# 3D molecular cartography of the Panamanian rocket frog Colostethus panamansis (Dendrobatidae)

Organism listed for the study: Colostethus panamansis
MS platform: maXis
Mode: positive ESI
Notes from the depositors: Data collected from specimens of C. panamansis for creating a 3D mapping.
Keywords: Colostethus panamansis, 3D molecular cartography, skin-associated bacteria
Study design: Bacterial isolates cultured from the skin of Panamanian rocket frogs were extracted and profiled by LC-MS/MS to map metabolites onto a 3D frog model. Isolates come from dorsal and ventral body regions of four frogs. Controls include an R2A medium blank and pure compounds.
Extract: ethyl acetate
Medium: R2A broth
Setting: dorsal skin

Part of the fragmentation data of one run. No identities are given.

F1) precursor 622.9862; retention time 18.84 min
Peak m/z  norm. int.
245.9348  6.7
289.9419  8.6
331.9526  10.3
333.9464  7.6
351.9583  12.7
393.9712  23.9
413.9744  19.7
415.9739  13.0
455.9879  23.8
475.9937  26.3
477.9883  36.3
540.0068  100.0
541.0095  13.9
558.0170  37.1

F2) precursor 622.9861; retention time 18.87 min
Peak m/z  norm. int.
289.9410  7.9
329.9539  5.5
331.9518  10.3
351.9562  8.0
393.9709  20.2
395.9655  6.0
413.9748  9.7
415.9724  13.4
455.9862  14.1
475.9943  22.3
477.9886  30.8
540.0053  100.0
541.0058  11.9
558.0134  25.9

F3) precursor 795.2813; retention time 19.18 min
Peak m/z  norm. int.
134.0869  40.1
173.0749  34.6
177.0902  41.3
179.1046  39.8
207.1158  37.9
207.1494  36.1
288.1562  35.0
295.1443  45.0
348.0023  45.0
377.2082  40.1
425.1977  36.4
449.1662  45.0
705.3445  100.0
793.4004  35.7

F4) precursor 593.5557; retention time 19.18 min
Peak m/z  norm. int.
109.1008  3.6
230.0542  3.4
237.1029  4.0
269.1021  3.4
309.3243  18.3
310.3076  100.0
311.3118  24.0
312.3172  4.1
327.3375  17.1
328.3322  12.7
338.3309  3.5
393.2866  4.6
397.2033  4.0
482.3600  3.7

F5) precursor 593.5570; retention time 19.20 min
Peak m/z  norm. int.
251.2762  6.0
285.1501  5.5
309.3232  27.2
310.3131  100.0
311.3159  31.4
327.3437  25.6
328.3441  11.1
335.2935  6.3
388.1486  6.2
495.1974  7.3
517.2706  6.7
559.4326  5.5
575.3124  5.5
591.3831  5.4

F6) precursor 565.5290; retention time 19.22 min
Peak m/z  norm. int.
182.2245  6.3
197.0590  6.4
204.0526  8.5
254.9612  6.5
281.2943  15.4
282.2777  100.0
283.2827  10.4
299.3111  17.8
305.1586  6.8
309.3279  10.3
310.3109  70.8
311.3122  36.3
327.3322  17.8
547.5303  6.4

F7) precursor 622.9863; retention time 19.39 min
Peak m/z  norm. int.
289.9432  10.0
331.9554  9.5
351.9602  9.5
373.9678  7.9
393.9729  18.2
413.9778  12.6
415.9671  11.6
455.9905  15.9
457.9803  7.5
475.9940  18.5
477.9893  41.7
540.0048  100.0
541.0059  14.9
558.0168  27.3

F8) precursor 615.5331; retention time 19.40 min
Peak m/z  norm. int.
138.0471  50.4
149.1277  57.5
168.0572  44.7
195.1025  45.1
221.1416  54.4
234.2051  45.6
260.1367  44.2
271.1137  89.3
297.2583  100.0
319.2231  77.9
335.2310  45.6
366.2821  51.7
389.2559  48.2
395.3671  88.0

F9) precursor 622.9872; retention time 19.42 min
Peak m/z  norm. int.
269.9369  8.5
331.9542  12.8
351.9620  10.2
373.9624  8.1
393.9688  30.8
413.9775  14.7
415.9736  16.5
455.9872  18.7
457.9843  8.0
475.9915  23.3
477.9900  33.6
540.0045  100.0
541.0049  10.4
558.0151  34.0

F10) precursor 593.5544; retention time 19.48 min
Peak m/z  norm. int.
179.1083  3.3
309.3256  16.2
310.3124  100.0
311.3120  24.2
321.1982  4.2
327.3385  24.0
328.3403  8.9
535.1682  3.3

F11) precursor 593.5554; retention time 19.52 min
Peak m/z  norm. int.
129.1036  3.4
309.3240  27.9
310.3091  100.0
311.3109  21.4
312.3086  3.5
327.3344  23.5
328.3380  4.9

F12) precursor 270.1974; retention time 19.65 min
Peak m/z  norm. int.
98.0557  7.4
133.1011  7.0
140.1068  16.7
167.1172  27.5
168.1010  59.2
168.1336  8.1
169.0994  7.7
207.1488  24.5
208.1467  8.1
208.1615  10.2
225.1620  100.0
226.1670  13.4
227.1752  6.8
230.1364  11.8

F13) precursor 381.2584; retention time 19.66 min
Peak m/z  norm. int.
145.0642  19.6
179.0866  25.6
180.1026  32.6
206.1170  25.3
234.1141  78.3
279.1638  24.0
291.1676  78.8
303.3060  24.2
322.2062  28.8
323.1419  21.5
323.1669  19.3
336.2298  100.0
338.3408  61.6
339.3419  22.3

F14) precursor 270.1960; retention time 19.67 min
Peak m/z  norm. int.
99.0650  5.7
122.0951  5.1
126.0897  7.7
139.0740  6.9
140.1075  13.2
167.1174  23.8
168.1019  20.2
170.0840  4.8
179.1119  6.0
207.1479  24.6
225.1600  100.0
226.1132  9.3
226.1425  16.3
268.1824  5.8

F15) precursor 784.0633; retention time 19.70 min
Peak m/z  norm. int.
141.0592  57.9
157.1062  53.1
185.0723  100.0
185.1107  46.9
193.1999  46.4
209.0720  58.9
225.0889  59.7
229.0580  57.1
229.1051  46.4
286.1635  86.7
296.1699  46.4
381.1841  55.7
501.0362  50.9
554.0092  76.5

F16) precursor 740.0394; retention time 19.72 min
Peak m/z  norm. int.
113.0187  16.2
115.1203  16.2
125.0629  22.0
138.0884  19.5
141.0537  45.5
156.0754  16.3
185.0769  19.1
197.0849  19.5
200.8653  21.4
242.1354  100.0
243.1432  16.6
256.1493  22.1
323.1499  20.0
554.0110  16.8

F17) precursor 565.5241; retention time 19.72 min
Peak m/z  norm. int.
137.0505  6.9
223.1006  7.9
229.0460  17.7
278.1111  6.7
281.2909  17.2
282.2778  77.1
283.2750  19.8
299.3029  22.6
309.3252  32.6
310.3056  100.0
311.3128  23.2
327.3400  25.9
328.3438  16.4
521.1884  8.4

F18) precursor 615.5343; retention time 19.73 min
Peak m/z  norm. int.
97.1010  59.3
151.0743  53.7
192.1089  59.3
197.0771  97.6
209.0868  58.0
251.2368  61.1
266.9923  56.2
281.1411  86.4
320.2558  54.3
326.3172  54.3
329.0908  66.7
346.2324  100.0
489.2921  64.2
594.4052  53.7

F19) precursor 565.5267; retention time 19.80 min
Peak m/z  norm. int.
140.9538  4.4
281.3010  14.0
282.2795  83.9
283.2817  17.5
284.2886  8.8
299.3045  14.4
300.3046  5.7
309.3256  10.8
310.2667  5.1
310.3106  100.0
311.3134  21.1
327.3408  14.4
459.3137  4.1
521.2635  4.1

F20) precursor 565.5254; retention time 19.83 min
Peak m/z  norm. int.
123.0388  6.3
154.1292  5.2
179.0670  4.8
211.1425  6.9
212.1649  14.2
281.2932  13.1
282.2784  100.0
283.2815  17.6
299.3061  18.5
309.3239  13.7
310.3105  59.5
311.3159  21.5
327.3322  15.9
477.2071  6.6

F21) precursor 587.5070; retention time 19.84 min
Peak m/z  norm. int.
115.0808  36.4
125.0973  36.1
135.0032  37.3
158.9665  31.8
165.0859  41.3
221.1143  52.6
252.1587  100.0
303.1921  30.9
315.1017  32.1
322.2511  29.4
326.2651  32.1
558.0113  32.4
585.3931  29.7
585.5240  36.7

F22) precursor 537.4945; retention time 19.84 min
Peak m/z  norm. int.
119.0825  4.1
123.0413  3.8
281.2943  8.2
282.2789  100.0
283.0294  4.0
283.2803  21.0
284.2849  4.2
285.0461  6.6
286.0386  5.1
299.3089  7.5
300.3114  5.0
310.3093  4.7
327.3247  3.9
461.2712  6.3

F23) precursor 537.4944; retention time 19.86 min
Peak m/z  norm. int.
177.1274  7.1
245.0798  6.0
281.2924  26.4
282.2769  100.0
283.0335  10.5
283.2827  17.7
285.0543  11.0
299.3050  9.1
303.0350  7.6
310.3084  9.4
371.1820  5.7
467.1527  5.7
475.2365  6.7
521.1948  6.4

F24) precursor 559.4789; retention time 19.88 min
Peak m/z  norm. int.
135.0030  70.2
140.0815  59.0
158.0396  61.0
173.0798  58.3
267.1143  92.1
269.1772  62.3
301.0543  70.2
319.2745  71.6
357.0731  66.3
403.2698  100.0
513.4227  68.2
517.2545  63.6
557.3921  61.6
557.4802  62.3

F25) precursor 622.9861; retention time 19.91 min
Peak m/z  norm. int.
289.9432  9.8
331.9528  9.9
351.9579  9.4
393.9687  27.6
413.9780  12.3
415.9700  21.3
455.9871  28.2
475.9908  21.9
477.9877  45.5
478.9818  8.2
540.0038  100.0
541.0003  16.3
558.0141  43.1
559.0283  8.1

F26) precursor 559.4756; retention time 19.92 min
Peak m/z  norm. int.
153.0522  100.0
164.9187  86.8
176.0647  72.1
197.1185  75.2
211.0967  75.2
235.0272  65.9
241.0922  69.0
245.0500  68.2
245.1090  66.7
304.0840  67.5
351.1979  75.2
355.0764  72.1
537.8339  71.3
557.4891  88.4

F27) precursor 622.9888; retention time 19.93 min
Peak m/z  norm. int.
290.9285  6.8
329.9610  9.9
331.9546  11.4
351.9581  12.3
393.9680  29.6
413.9729  21.7
415.9729  9.4
455.9873  22.7
457.9837  7.8
475.9935  20.7
477.9871  35.7
540.0053  100.0
541.0126  13.5
558.0150  37.6

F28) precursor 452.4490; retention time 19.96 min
Peak m/z  norm. int.
125.0620  48.4
143.0190  45.2
152.0876  40.2
209.0798  87.2
226.0358  44.3
228.2338  66.7
237.1132  100.0
247.0315  45.7
256.2589  44.7
270.2772  54.8
294.2157  64.4
298.3177  47.5
307.1646  41.5
333.1251  45.7

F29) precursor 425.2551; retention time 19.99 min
Peak m/z  norm. int.
103.1227  33.7
125.0204  36.1
185.1116  59.8
282.1703  41.4
298.1634  100.0
311.1198  34.9
333.1286  36.4
364.2163  59.2
379.2218  41.1
382.2358  93.2
383.2374  34.0
409.2747  31.4
423.1999  39.9
423.2386  30.8

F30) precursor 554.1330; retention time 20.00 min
Peak m/z  norm. int.
144.0985  19.3
223.0646  95.3
224.0644  25.3
225.0449  71.6
226.0434  22.6
268.9826  18.6
281.0483  19.9
285.0079  50.5
286.0167  17.9
299.0600  78.2
300.0603  39.6
303.0155  19.6
355.0656  100.0
356.0709  17.4

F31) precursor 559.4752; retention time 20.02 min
Peak m/z  norm. int.
131.0085  91.2
186.9932  70.2
195.0972  72.3
226.9521  82.4
237.1074  100.0
251.0310  79.7
253.1012  60.8
287.1496  79.0
292.1989  68.2
293.2081  79.0
370.1606  69.6
403.2653  64.9
501.3330  70.2
557.4120  97.9

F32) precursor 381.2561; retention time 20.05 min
Peak m/z  norm. int.
112.0970  12.8
178.1086  13.5
225.1585  20.3
234.1109  37.0
236.1260  37.6
250.1453  15.1
263.1367  27.7
279.1706  29.7
291.1673  56.5
292.1722  29.9
322.2102  15.6
323.1383  13.6
336.2255  100.0
337.2287  28.4

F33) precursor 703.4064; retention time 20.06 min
Peak m/z  norm. int.
131.0090  56.1
195.0988  34.1
225.0418  33.1
226.9571  35.4
237.1176  34.7
251.0299  46.5
279.8954  34.7
355.0677  100.0
356.0806  39.0
385.2622  34.4
467.1560  33.1
701.4504  35.7
701.4950  47.5
701.5552  44.9

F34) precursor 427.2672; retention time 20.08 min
Peak m/z  norm. int.
132.0832  36.1
167.1014  41.0
168.1099  53.5
173.0679  34.0
181.0763  46.2
289.0688  32.3
298.1650  66.0
299.2281  43.8
337.2080  38.2
367.2447  33.7
382.2339  100.0
383.2345  72.2
410.2939  69.5
425.2809  83.3

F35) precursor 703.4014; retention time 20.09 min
Peak m/z  norm. int.
119.0898  54.2
216.9178  35.1
223.0634  65.5
226.9507  100.0
299.0582  37.5
311.0523  32.4
355.0704  64.9
356.0660  32.4
357.1783  33.6
359.0221  43.7
361.2332  36.9
587.5375  49.7
670.4559  76.5
701.4826  40.2

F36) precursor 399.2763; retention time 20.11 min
Peak m/z  norm. int.
140.0437  39.7
175.0760  41.0
196.1437  28.7
196.8600  39.0
197.0674  35.0
200.1418  30.3
207.0573  31.7
209.0796  29.3
211.0944  30.0
243.1064  37.3
244.0707  41.3
296.2677  31.3
336.2274  100.0
397.2701  36.7

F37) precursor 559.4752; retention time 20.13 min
Peak m/z  norm. int.
117.0925  21.4
144.1007  15.4
147.0007  15.4
158.9603  36.2
177.0564  17.0
216.9230  100.0
226.9505  94.4
247.1684  16.8
251.0320  41.9
266.9993  15.9
283.1182  20.0
295.1525  17.7
414.9860  18.7
557.4999  44.2

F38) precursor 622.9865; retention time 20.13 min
Peak m/z  norm. int.
216.9216  12.6
226.9508  31.4
287.9531  13.9
289.9450  15.3
331.9513  27.9
393.9728  19.6
395.9680  13.4
455.9833  20.3
457.9878  11.6
475.9900  19.0
477.9913  36.7
540.0048  100.0
558.0148  43.5
619.4335  15.3

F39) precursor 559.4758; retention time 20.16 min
Peak m/z  norm. int.
158.9639  100.0
167.0756  13.0
207.0983  14.1
216.9204  98.5
217.0859  18.6
218.9171  22.1
226.9475  64.2
227.9490  13.4
251.0352  13.8
295.1550  21.8
355.2566  13.5
357.1623  16.1
434.2338  13.5
557.4821  15.7

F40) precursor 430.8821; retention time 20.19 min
Peak m/z  norm. int.
107.9749  7.3
158.9625  100.0
179.1881  5.4
226.9522  58.4
300.1694  6.6
311.3238  7.0
347.2426  6.5
366.0215  5.4
371.2092  5.4
375.3365  5.6
388.2014  9.6
389.2860  5.7
428.3068  11.4
429.3151  22.8

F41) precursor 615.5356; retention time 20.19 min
Peak m/z  norm. int.
121.0984  19.7
123.0434  12.6
158.9635  37.1
169.0452  14.0
206.8939  31.4
208.8911  14.5
216.9226  100.0
218.9180  35.5
226.9537  67.8
227.9530  13.9
311.3154  14.7
343.2181  14.6
513.3455  15.3
613.3441  21.4

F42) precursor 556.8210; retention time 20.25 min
Peak m/z  norm. int.
147.0020  12.0
158.9642  37.6
164.9921  10.3
189.0030  9.4
196.0667  14.3
200.9533  12.7
216.9221  100.0
218.9172  19.6
226.9501  98.9
230.9572  9.1
301.0038  9.3
352.9013  9.9
554.3631  12.5
554.8695  25.7

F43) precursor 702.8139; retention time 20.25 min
Peak m/z  norm. int.
158.9615  26.0
216.9199  8.6
226.9498  100.0
227.9538  3.0
243.9384  3.1
294.9386  6.5
362.9229  12.3
377.2363  3.7
430.9055  3.5

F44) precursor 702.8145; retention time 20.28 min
Peak m/z  norm. int.
158.9642  15.7
216.9160  4.0
226.9501  100.0
227.9533  7.0
294.9331  4.5
362.9254  20.2
430.9112  7.5
699.9901  3.2

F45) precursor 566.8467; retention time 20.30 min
Peak m/z  norm. int.
158.9641  49.8
193.0762  3.9
226.9512  100.0
281.2925  9.2
282.2782  36.8
283.2812  7.3
299.3014  4.7
300.3080  3.6
309.3276  7.4
310.3105  35.4
311.3116  8.7
327.3370  9.9
328.3460  3.2
451.2614  4.9

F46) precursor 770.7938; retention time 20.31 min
Peak m/z  norm. int.
158.9625  12.8
226.9506  100.0
227.9550  4.2
294.9388  3.9
362.9285  17.9
430.9099  8.8

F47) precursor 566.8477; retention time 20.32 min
Peak m/z  norm. int.
158.9637  46.9
226.9501  100.0
281.2928  11.1
282.2776  41.5
283.2813  5.5
299.3042  10.1
309.3215  4.2
310.3098  30.9
311.3094  8.8
327.3578  4.2
362.9328  3.6
565.3438  4.0

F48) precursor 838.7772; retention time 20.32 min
Peak m/z  norm. int.
158.9639  9.7
226.9507  100.0
234.8951  3.5
242.9226  3.6
243.9362  3.8
294.9386  14.7
344.8702  3.5
362.9266  40.0
363.9283  4.4
377.2366  6.7
430.9134  34.3
498.9057  3.9
513.2121  3.5
566.8927  10.2

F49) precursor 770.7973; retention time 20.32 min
Peak m/z  norm. int.
158.9631  9.8
216.9222  4.9
226.9507  100.0
228.9595  4.1
294.9342  3.3
362.9260  24.1
430.9145  16.8

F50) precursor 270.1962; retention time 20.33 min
Peak m/z  norm. int.
126.0876  19.1
139.1201  5.8
140.1082  13.4
150.0934  5.9
150.1143  5.8
167.1155  20.5
168.0989  43.1
169.1115  13.9
179.1077  7.6
207.1465  20.9
225.1575  100.0
226.1381  20.9
228.1440  6.4
230.1345  8.6

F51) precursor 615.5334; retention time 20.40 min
Peak m/z  norm. int.
158.9648  45.1
216.9199  100.0
218.9219  49.6
226.9491  27.1
233.9681  26.0
295.1589  30.7
354.9368  30.2
381.1186  29.1
400.8297  28.3
481.2729  28.5
611.8900  27.1
613.4125  29.1
613.5667  39.3
613.9035  26.9

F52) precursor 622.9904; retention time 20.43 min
Peak m/z  norm. int.
216.9208  8.2
311.9453  7.4
331.9507  9.4
351.9606  12.2
393.9707  22.8
413.9803  16.8
415.9743  18.1
455.9863  29.6
475.9960  22.5
477.9928  30.2
540.0057  100.0
541.0043  17.3
558.0145  32.8
559.0232  9.1

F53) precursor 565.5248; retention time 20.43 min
Peak m/z  norm. int.
119.0119  3.8
158.9678  4.9
226.9510  15.5
240.2278  4.4
281.2909  23.2
282.2785  100.0
283.2812  21.8
299.3065  18.2
309.3254  12.5
310.3081  76.5
311.3138  17.4
314.3492  3.4
327.3327  20.7
328.3333  3.7

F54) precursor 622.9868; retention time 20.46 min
Peak m/z  norm. int.
329.9609  6.0
331.9547  15.7
351.9594  10.2
371.9673  6.2
373.9615  6.5
393.9702  31.5
415.9737  18.9
455.9842  19.7
457.9868  8.7
475.9906  29.0
477.9893  39.6
540.0039  100.0
541.0042  19.4
558.0160  38.6

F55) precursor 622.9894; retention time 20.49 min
Peak m/z  norm. int.
291.9357  6.6
331.9504  12.5
351.9568  15.8
373.9611  6.1
393.9694  18.1
413.9742  12.4
415.9711  16.4
455.9864  14.4
475.9921  24.2
477.9867  27.6
478.9895  6.1
540.0038  100.0
541.0027  12.3
558.0149  37.9

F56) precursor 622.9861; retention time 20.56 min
Peak m/z  norm. int.
269.9351  8.0
289.9424  8.2
290.9245  7.8
331.9543  15.1
393.9696  22.6
413.9750  19.1
415.9705  17.3
455.9835  17.0
457.9842  7.6
475.9910  24.4
477.9869  34.5
540.0037  100.0
541.0072  14.3
558.0160  35.8

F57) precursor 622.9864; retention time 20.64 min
Peak m/z  norm. int.
269.9357  6.6
289.9440  7.3
331.9518  12.4
351.9615  7.9
393.9709  25.4
413.9759  19.1
415.9720  17.0
455.9882  21.1
457.9818  8.2
475.9930  24.9
477.9890  43.7
540.0057  100.0
541.0073  11.9
558.0166  33.9

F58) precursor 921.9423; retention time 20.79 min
Peak m/z  norm. int.
211.1360  68.2
301.1379  100.0
478.1237  87.3
557.8096  53.2
607.7318  61.1
620.7599  75.4
622.0106  55.6
644.0151  82.6
673.8593  64.3
700.8757  69.8
746.5879  71.4
840.5697  63.5
849.7303  57.1
862.6403  59.5
